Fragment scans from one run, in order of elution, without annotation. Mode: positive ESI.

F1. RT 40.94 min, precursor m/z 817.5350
tall (over 20%) | 120.964 184.070 313.269 385.269 407.249 505.225
medium (5 to 20%) | 167.925 185.073 292.764 309.943 361.445 412.878 425.079 433.225 682.517 792.774

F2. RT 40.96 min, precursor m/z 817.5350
tall (over 20%) | 433.330 505.246 799.643
medium (5 to 20%) | 407.229 479.539 481.354 632.556 688.465 697.454 732.796 758.565 801.034
short (up to 5%) | 457.387 459.134 507.149 579.372 629.779 646.799 676.672 683.959 689.575 703.549 724.050 744.598 755.447 757.474 759.504 773.564

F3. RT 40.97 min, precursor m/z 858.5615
tall (over 20%) | 184.190 673.606 771.503 799.598 800.420 840.641 841.568 858.571
medium (5 to 20%) | 384.393 430.448 454.092 502.333 508.529 528.429 574.334 598.841 603.396 676.664 696.677 698.539 712.263 744.344 768.383 773.413 785.438 798.637 823.342 836.377

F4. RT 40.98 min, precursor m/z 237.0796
tall (over 20%) | 116.966 195.033
medium (5 to 20%) | 134.977
short (up to 5%) | 118.982 152.987 227.922 237.080

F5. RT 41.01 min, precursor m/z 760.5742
tall (over 20%) | 183.977 742.552
medium (5 to 20%) | 496.357 522.410 575.676 743.631
short (up to 5%) | 184.920 281.037 282.955 355.144 431.059 478.497 494.432 504.518 505.205 547.308 577.374 606.590 619.560 662.670 676.297 701.448 702.642 704.402 725.743 733.474 751.519 752.521

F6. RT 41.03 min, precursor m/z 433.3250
tall (over 20%) | 320.918 322.881
medium (5 to 20%) | 208.821 210.892 293.182 318.941 377.085
short (up to 5%) | 141.043 167.009 212.936 275.100 289.132 307.174 320.068 321.957 335.152 372.962 375.293 387.416 397.157 415.450 416.372

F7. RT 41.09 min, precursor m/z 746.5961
tall (over 20%) | 184.021
medium (5 to 20%) | 547.324 605.616 728.493 729.422
short (up to 5%) | 185.027 300.034 339.400 357.413 432.348 508.361 561.548 563.619 574.596 631.542 649.425 661.094 661.976 686.851 687.639 688.732 690.792 701.830 703.046 704.443 711.322 714.542 737.426

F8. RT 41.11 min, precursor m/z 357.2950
tall (over 20%) | 267.964 287.003 316.853 326.849
medium (5 to 20%) | 115.037 227.922 268.991 285.006 286.006 298.842
short (up to 5%) | 133.047 209.080 212.168 237.917 263.719 265.934 267.228 279.957 288.003 298.345 317.856 339.009 339.225 341.031 344.386

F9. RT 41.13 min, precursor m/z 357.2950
tall (over 20%) | 115.029 133.038 227.105 245.089 339.285
medium (5 to 20%) | 268.986 311.249 340.089
short (up to 5%) | 71.070 165.162 209.197 212.272 217.213 243.163 262.944 267.138 267.940 269.989 273.165 282.965 298.301 299.141 300.083 313.008 315.346 321.261 340.969 348.719

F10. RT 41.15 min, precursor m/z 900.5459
tall (over 20%) | 657.861 695.602 780.587 813.451 815.677 824.752 868.617 882.645 883.838
medium (5 to 20%) | 425.428 606.939 615.712 637.435 640.733 675.524 682.719 691.790 715.646 722.365 739.009 743.367 766.484 779.635 799.688 838.862 841.544 854.658 892.816

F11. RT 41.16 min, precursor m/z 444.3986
tall (over 20%) | 156.136 188.161 297.274 444.398
medium (5 to 20%) | 412.372
short (up to 5%) | 95.084 97.100 98.095 116.106 130.121 170.151 174.146 206.171 311.291 426.389

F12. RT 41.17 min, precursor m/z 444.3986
tall (over 20%) | 188.153 297.277 426.442
medium (5 to 20%) | 156.116 384.021 412.390 427.428
short (up to 5%) | 130.113 164.919 177.125 210.169 235.258 254.316 298.259 299.230 324.099 332.102 347.836 350.278 359.223 360.282 364.250 381.198 385.172 386.168 394.255 403.132 405.997

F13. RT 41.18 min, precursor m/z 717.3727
tall (over 20%) | 184.070 217.155 219.171
medium (5 to 20%) | 163.109 177.088 179.104 482.185
short (up to 5%) | 161.094 175.073 185.075 220.094 263.098 306.105

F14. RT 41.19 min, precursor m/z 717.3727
tall (over 20%) | 184.087 217.119 219.113 482.224 522.326 588.435 644.463 699.390 700.538
medium (5 to 20%) | 161.138 163.109 177.067 179.124 309.260 397.276 484.373 503.387 576.715 586.535 619.754 632.107 657.492 659.382 673.053 674.054 698.536 701.423 703.888

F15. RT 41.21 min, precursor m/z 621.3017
tall (over 20%) | 433.147 509.177 621.301
medium (5 to 20%) | 215.139 223.048 271.201 279.110 335.172 453.116
short (up to 5%) | 117.008 121.099 147.115 159.078 189.161 193.038 213.160 231.075 239.043 241.059 241.191 243.171 244.994 295.105 297.120 321.024 377.085 397.055 565.239

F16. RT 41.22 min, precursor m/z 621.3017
tall (over 20%) | 509.164 565.278 621.303
medium (5 to 20%) | 241.144 271.145 335.128 433.145
short (up to 5%) | 159.085 215.102 223.048 243.141 279.030 295.062 377.143 453.095 509.815 566.326

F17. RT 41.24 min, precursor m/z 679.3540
tall (over 20%) | 184.085 660.670 661.518 662.444
medium (5 to 20%) | 185.080 309.097 367.045 405.352 505.539 520.863 531.332 532.558 561.210 563.444 573.634 576.998 585.238 594.226 602.776 619.332 623.557 635.299 639.389 669.936
short (up to 5%) | 441.371 607.318 618.586 644.363

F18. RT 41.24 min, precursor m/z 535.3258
tall (over 20%) | 423.202 479.263
medium (5 to 20%) | 367.141
short (up to 5%) | 535.322

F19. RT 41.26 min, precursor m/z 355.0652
tall (over 20%) | 285.005 355.065
medium (5 to 20%) | 266.995
short (up to 5%) | 91.056 103.074 268.974 339.034

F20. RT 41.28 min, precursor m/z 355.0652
tall (over 20%) | 266.970 337.235
medium (5 to 20%) | 103.107 175.062 295.171 336.418 339.154
short (up to 5%) | 104.070 113.070 131.075 176.130 199.205 249.123 251.158 263.187 267.967 269.016 281.237 285.143 292.010 296.241 297.176 299.255 309.306 311.014 319.047

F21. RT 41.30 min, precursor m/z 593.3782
tall (over 20%) | 371.158 399.233 489.144 533.387 535.466 550.123 574.752 575.521 576.438 577.318 582.418 585.112
medium (5 to 20%) | 224.173 295.233 377.197 465.344 472.973 487.369 507.679 509.338 515.371 517.425 529.573 532.536 537.404 548.784 555.413 557.553

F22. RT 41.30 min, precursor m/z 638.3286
tall (over 20%) | 527.178 582.237 583.239
medium (5 to 20%) | 98.884 100.954 146.981 283.257 311.290 357.269 433.304 509.941 513.977 526.178 580.060
short (up to 5%) | 240.879 321.224 344.769 566.168

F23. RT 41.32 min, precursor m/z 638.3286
tall (over 20%) | 583.338
medium (5 to 20%) | 283.311 445.358 515.456 581.448 582.322 620.996 621.870 622.536
short (up to 5%) | 297.288 300.270 327.070 341.029 401.301 477.554 519.420 526.217 543.451 547.346 563.340 565.514 566.610 577.840 579.399 584.086 595.324 607.627 630.698

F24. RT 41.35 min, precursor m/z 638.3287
tall (over 20%) | 526.175 582.237
medium (5 to 20%) | 393.080 394.082 525.173 581.231
short (up to 5%) | 137.971 199.932 283.259 311.289 337.017 338.021 351.064 393.393 418.819 450.150 470.115 563.004 587.541

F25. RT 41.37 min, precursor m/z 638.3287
tall (over 20%) | 582.238
medium (5 to 20%) | 581.271 620.719 621.479
short (up to 5%) | 276.144 339.938 526.295 553.369 575.300 578.334 582.891 629.435

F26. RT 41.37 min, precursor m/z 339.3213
tall (over 20%) | 95.084 96.087 97.100 98.103 109.100 110.103 111.115 123.115 124.118 268.267 284.291
medium (5 to 20%) | 112.118 125.130 137.130 138.134 151.146 152.149 248.244 250.257 267.264 316.850
short (up to 5%) | 121.100 135.115 149.130 163.144 168.902 194.196 266.253

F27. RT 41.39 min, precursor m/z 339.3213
tall (over 20%) | 267.217 268.241
medium (5 to 20%) | 250.217
short (up to 5%) | 81.099 96.077 97.057 98.114 109.080 110.114 111.088 112.136 124.086 125.151 126.100 137.115 138.101 151.145 152.170 153.127 166.131 167.131 194.227 248.245 249.244 266.181 284.278 322.191 323.283

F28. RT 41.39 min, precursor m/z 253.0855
tall (over 20%) | 108.925 116.966 132.961 168.981 195.033 229.920
medium (5 to 20%) | 95.084 126.935 150.953 150.971 193.000 196.166 211.026 235.126 235.218 239.915
short (up to 5%) | 102.094 109.099 109.119 121.099 123.078 123.116 131.855 133.061 148.987 207.208 235.160

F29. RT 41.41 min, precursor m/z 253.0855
tall (over 20%) | 59.069 192.991 194.958 211.030 235.092
medium (5 to 20%) | 151.076 168.983 175.161 197.073 217.104 236.176
short (up to 5%) | 98.973 122.934 125.035 127.153 127.945 133.061 147.078 165.109 173.006 176.973 183.099 191.104 196.042 207.229 207.865 209.013 224.993

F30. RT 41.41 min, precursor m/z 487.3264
tall (over 20%) | 319.141 375.203
medium (5 to 20%) | 431.264
short (up to 5%) | 91.053 263.079 394.434

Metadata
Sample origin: Homo sapiens
Instrument: LTQ Orbitrap Velos
Preparation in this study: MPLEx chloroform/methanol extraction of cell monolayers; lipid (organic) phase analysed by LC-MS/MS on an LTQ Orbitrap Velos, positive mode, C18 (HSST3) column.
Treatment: pandemic H1N1 influenza virus (Cal04)
Material: cultured lung cells, lipid extract
Method: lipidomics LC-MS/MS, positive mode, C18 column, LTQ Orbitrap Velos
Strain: Calu-3
Extract: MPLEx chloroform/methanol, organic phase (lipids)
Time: 48 h
Project: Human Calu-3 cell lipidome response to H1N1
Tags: omics, lipidomics, H7N9
